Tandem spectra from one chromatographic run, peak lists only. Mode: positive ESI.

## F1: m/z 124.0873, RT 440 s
ProductMz: 123.0880,123.9404,123.9650,124.0364,124.0871
RelativeIntensity: 0.117,0.089,0.304,0.187,1.000

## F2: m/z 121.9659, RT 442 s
ProductMz: 80.7224,121.9640
RelativeIntensity: 0.054,1.000

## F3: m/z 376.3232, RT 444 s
ProductMz: 181.0235,244.0903,258.9788,261.1454,309.9365,315.1819
RelativeIntensity: 0.562,0.579,1.000,0.333,0.895,0.895

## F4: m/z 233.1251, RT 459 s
ProductMz: 203.0583,233.1231
RelativeIntensity: 0.129,1.000

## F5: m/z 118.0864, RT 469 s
ProductMz: 117.6250,118.0721,118.0906,118.2953,118.5444
RelativeIntensity: 0.037,0.317,1.000,0.115,0.092

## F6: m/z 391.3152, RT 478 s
ProductMz: 107.9658,179.1469,187.1388,273.8619,279.1527,332.2853,352.1953,389.2415,391.3190
RelativeIntensity: 0.237,0.115,0.219,0.078,0.252,0.133,0.152,0.052,1.000

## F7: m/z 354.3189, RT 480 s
ProductMz: 129.0402,132.0810,172.1141,175.1174,178.8842,313.2891,314.1613,329.9844,331.2589,331.3000,332.2655,332.3096,349.3028,350.3270
RelativeIntensity: 0.148,0.097,0.126,0.146,0.129,0.202,0.100,0.085,0.144,1.000,0.151,0.129,0.178,0.122

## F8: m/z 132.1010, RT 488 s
ProductMz: 86.0969,121.9662,132.1041
RelativeIntensity: 0.689,1.000,0.699

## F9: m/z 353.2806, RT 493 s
ProductMz: 140.0367,181.1203,222.0541,241.1349,283.2657,294.2897,329.0453,329.3144,331.3076,351.1890
RelativeIntensity: 0.314,0.400,0.614,0.557,0.514,0.814,0.529,0.400,0.971,1.000

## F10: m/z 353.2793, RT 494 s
ProductMz: 121.0692,223.2104,289.2563,292.0860,312.1772,313.2811,331.2301,331.2647,331.3021,351.2514
RelativeIntensity: 0.471,0.514,0.586,0.443,0.829,0.486,0.557,1.000,0.914,0.714

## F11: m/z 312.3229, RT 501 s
ProductMz: 113.1270,196.8162,239.0529,242.8340,270.2700,277.2148,312.3214
RelativeIntensity: 0.128,0.113,0.141,0.141,0.166,0.126,1.000

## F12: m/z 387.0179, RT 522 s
ProductMz: 131.0755,190.9046,261.1029,290.2812,341.0620,384.2755,385.2908
RelativeIntensity: 0.666,0.445,0.222,0.222,0.543,1.000,0.593

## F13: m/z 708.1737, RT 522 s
ProductMz: 115.0464,247.8840,261.1141,280.1405,348.9541,358.9626,362.0222,363.0238,371.0616,445.1171,446.1391,449.1142,567.7780,708.1774
RelativeIntensity: 0.179,0.190,0.272,0.172,0.240,0.186,0.176,0.201,0.165,0.204,0.204,0.186,0.183,1.000

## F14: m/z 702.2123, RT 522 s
ProductMz: 223.0584,281.0502,283.0251,284.9970,299.0533,341.0222,355.0718,356.0714,371.1000,372.1081,429.0849,445.1014,445.1280,446.1293
RelativeIntensity: 0.208,0.363,0.260,0.310,0.427,0.208,0.598,0.587,1.000,0.235,0.243,0.245,0.305,0.367

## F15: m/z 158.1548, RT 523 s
ProductMz: 130.0703,158.1552
RelativeIntensity: 0.049,1.000

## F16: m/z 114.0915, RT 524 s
ProductMz: 113.0603,114.0641,114.0918,114.1272
RelativeIntensity: 0.109,0.102,1.000,0.149

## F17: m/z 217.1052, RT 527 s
ProductMz: 159.9694,199.0514
RelativeIntensity: 1.000,0.505

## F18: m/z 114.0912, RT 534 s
ProductMz: 114.0919
RelativeIntensity: 1.000

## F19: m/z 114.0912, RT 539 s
ProductMz: 95.0845,101.8321,114.0884
RelativeIntensity: 0.073,0.127,1.000

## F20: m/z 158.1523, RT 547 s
ProductMz: 95.0852,112.1137,158.1534
RelativeIntensity: 0.279,0.374,1.000

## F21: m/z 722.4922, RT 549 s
ProductMz: 327.0800,328.0876,383.1393,439.1999,440.2054,495.2592,551.3292,552.3323,607.3866,608.3995,663.4481,664.4536,665.4678,685.4291
RelativeIntensity: 0.490,0.300,0.456,0.304,0.307,0.720,0.707,0.270,0.846,0.255,1.000,0.997,0.342,0.184

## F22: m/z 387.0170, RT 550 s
ProductMz: 97.0655,181.0479,190.8824,219.1154,227.0440,237.1184,252.9887,285.1805,300.9910,328.3236,339.3538,385.2300,385.4103
RelativeIntensity: 1.000,0.651,0.730,0.651,0.667,0.730,0.413,0.460,0.619,0.841,0.698,0.524,0.381

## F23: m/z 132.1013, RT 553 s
ProductMz: 86.0780,86.0987,103.9561,121.9664,132.0996
RelativeIntensity: 0.165,0.419,0.134,1.000,1.000

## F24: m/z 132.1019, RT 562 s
ProductMz: 86.0957,87.0952,103.9554,121.9656,132.1037
RelativeIntensity: 0.347,0.116,0.097,0.511,1.000

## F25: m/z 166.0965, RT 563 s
ProductMz: 103.0727,120.0853,124.0887,166.1003
RelativeIntensity: 0.093,0.075,0.220,1.000

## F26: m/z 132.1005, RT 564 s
ProductMz: 86.0968,105.0998,121.9343,121.9681,132.0996
RelativeIntensity: 0.320,0.063,0.070,0.682,1.000

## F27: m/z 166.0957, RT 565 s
ProductMz: 95.0776,116.9747,123.0797,124.0527,124.0806,125.0435,166.0923
RelativeIntensity: 0.091,0.038,0.138,0.087,0.123,0.045,1.000

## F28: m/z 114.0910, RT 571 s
ProductMz: 114.0910,114.1293
RelativeIntensity: 1.000,0.183

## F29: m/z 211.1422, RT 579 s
ProductMz: 210.1835,211.0610,211.1159,211.1420
RelativeIntensity: 0.185,0.182,0.141,1.000

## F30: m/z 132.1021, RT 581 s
ProductMz: 86.0955,87.0747,121.9659,122.0126,122.9777,132.0988
RelativeIntensity: 0.538,0.074,0.751,0.060,0.055,1.000

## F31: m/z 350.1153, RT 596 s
ProductMz: 210.0059,211.0042,227.0363,228.0171,229.0161,268.0604,268.9464,269.0583,270.0571,309.0384,309.0887,310.0322,310.0866,311.0897
RelativeIntensity: 0.044,0.047,0.072,0.054,0.082,0.791,0.060,0.136,0.190,0.048,1.000,0.042,0.187,0.200

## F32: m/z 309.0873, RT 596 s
ProductMz: 90.9766,179.9926,186.9867,204.0239,218.8469,227.0354,227.0829,228.0013,229.0433,230.0171,251.0372,268.0594,270.0625,309.0883
RelativeIntensity: 0.163,0.121,0.120,0.133,0.114,0.128,0.132,0.154,0.111,0.137,0.135,1.000,0.161,0.529

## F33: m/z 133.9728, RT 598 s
ProductMz: 92.9030,104.9540,115.9608,117.9707,119.9434,121.9599,123.9645,129.9444,131.9763,133.9730
RelativeIntensity: 0.108,0.119,0.124,0.089,0.073,0.135,1.000,0.140,0.162,0.113

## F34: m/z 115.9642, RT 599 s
ProductMz: 83.9306,99.0081,104.0063,106.9474,115.9636
RelativeIntensity: 0.050,0.050,0.054,0.057,1.000

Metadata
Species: Staphylococcus epidermidis
Mass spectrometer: maXis
This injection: setting: healthy human skin isolate; material: bacterial culture supernatant extract; medium: Tryptic Soy Broth; extract: methanol
Project: Staphylococcus healthy skin isolates
